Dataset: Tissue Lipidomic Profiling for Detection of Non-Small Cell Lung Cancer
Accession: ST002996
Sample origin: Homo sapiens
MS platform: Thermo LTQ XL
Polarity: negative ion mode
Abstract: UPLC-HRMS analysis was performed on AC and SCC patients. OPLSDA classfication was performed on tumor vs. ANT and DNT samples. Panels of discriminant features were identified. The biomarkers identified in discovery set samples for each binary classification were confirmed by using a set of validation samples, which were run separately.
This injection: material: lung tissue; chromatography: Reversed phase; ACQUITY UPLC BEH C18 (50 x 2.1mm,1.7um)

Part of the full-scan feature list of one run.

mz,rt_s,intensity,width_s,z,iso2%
225.0776,192,8.9e4,25,-,-
211.0255,192,8.9e4,50,-,-
208.0621,192,8.6e4,49,-,-
203.0566,192,8.4e4,30,-,-
175.0504,192,8.0e4,34,-,-
178.0612,192,7.3e4,12,-,-
122.0346,194,4.9e5,20,-,-
878.5780,194,4.9e5,27,1,21
290.0689,194,4.4e5,90,-,-
605.4067,194,3.7e5,9,1,-
266.0880,194,2.7e5,18,-,-
133.0129,194,2.4e5,14,-,-
162.0298,194,2.2e5,28,-,-
714.4716,194,2.2e5,11,-,-
836.5122,194,1.8e5,15,-,-
844.5347,194,1.8e5,12,-,-
176.0456,194,1.6e5,62,-,-
174.0299,194,1.5e5,20,-,-
159.0189,194,1.4e5,31,-,-
853.5248,194,1.4e5,13,-,-
116.9272,194,1.4e5,14,-,-
199.0618,194,1.4e5,56,-,-
187.0411,194,1.3e5,14,-,-
174.8601,194,1.3e5,15,-,-
150.0298,194,1.3e5,31,-,-
136.9980,194,1.2e5,22,-,-
224.0572,194,1.2e5,27,-,-
289.0554,194,1.2e5,86,-,-
212.8488,194,1.2e5,15,-,-
295.0832,194,1.0e5,27,-,-
136.0028,194,1.0e5,19,-,-
142.0498,194,9.6e4,103,-,-
159.0553,194,9.0e4,151,-,-
397.1333,194,7.3e4,9,-,-
204.0408,194,7.2e4,24,-,-
840.5401,196,5.3e5,20,-,-
163.0251,196,3.9e5,114,-,-
134.8934,196,3.3e5,11,-,-
160.0505,196,2.6e5,254,-,-
181.0511,196,2.3e5,202,-,-
473.2825,196,1.5e5,17,-,-
164.0455,196,1.4e5,25,-,-
278.0393,196,1.3e5,58,-,-
186.0665,196,1.2e5,115,-,-
117.0194,196,1.2e5,100,-,-
177.8590,196,1.1e5,18,-,-
227.0569,196,1.1e5,26,-,-
136.8904,196,1.0e5,7,-,-
317.0504,196,1.0e5,56,-,-
884.5292,196,1.0e5,23,-,-
176.8581,196,9.5e4,13,-,-
110.0234,196,9.4e4,23,-,-
210.0302,196,8.9e4,98,-,-
197.9624,196,8.6e4,46,-,-
801.5474,196,8.2e4,40,-,-
238.0730,196,7.2e4,11,-,-
237.0778,196,6.3e4,20,-,-
107.0237,198,4.8e5,251,-,-
902.5389,198,1.9e5,17,-,-
741.4700,198,1.8e5,9,1,-
260.0580,198,1.5e5,20,-,-
187.0968,198,1.4e5,194,-,-
153.0294,198,1.0e5,39,-,-
226.9779,198,1.0e5,46,-,-
744.4840,198,6.8e4,7,-,-
746.4985,199,4.2e5,16,-,-
536.3723,199,3.8e5,16,-,-
123.9007,199,1.2e5,33,-,-
124.0027,199,7.9e4,24,-,-
866.5560,200,1.7e5,22,-,-
593.4063,200,1.7e5,14,-,-
666.0600,200,1.1e5,28,-,-
195.0304,200,8.9e4,48,-,-
220.0622,200,7.5e4,90,-,-
865.5035,201,5.1e5,8,1,-
225.0124,201,4.5e5,103,-,-
212.0571,201,1.0e5,89,-,-
129.0544,201,9.9e4,85,-,-
194.0351,201,9.3e4,54,-,-
928.5538,201,9.0e4,12,-,-
887.6494,201,7.7e4,9,-,-
902.5792,203,2.6e5,18,-,-
162.0186,203,2.1e5,255,-,-
885.6347,203,1.2e5,11,-,-
158.0812,203,9.1e4,99,-,-
248.0287,203,7.6e4,26,-,-
213.0774,203,6.5e4,67,-,-
154.9726,203,6.3e4,5,-,-
863.5852,204,4.3e5,18,-,-
918.5754,204,3.4e5,12,1,28
747.5015,204,2.0e5,18,-,-
698.9113,204,1.6e5,138,-,-
655.4585,204,1.2e5,8,-,-
537.3760,204,1.2e5,14,-,-
901.5662,204,7.8e4,14,-,-
166.0137,204,6.1e4,9,-,-
237.0414,204,5.8e4,42,-,-
547.1464,204,5.7e4,12,-,-
146.0236,205,1.6e5,194,-,-
426.1256,205,1.1e5,138,-,-
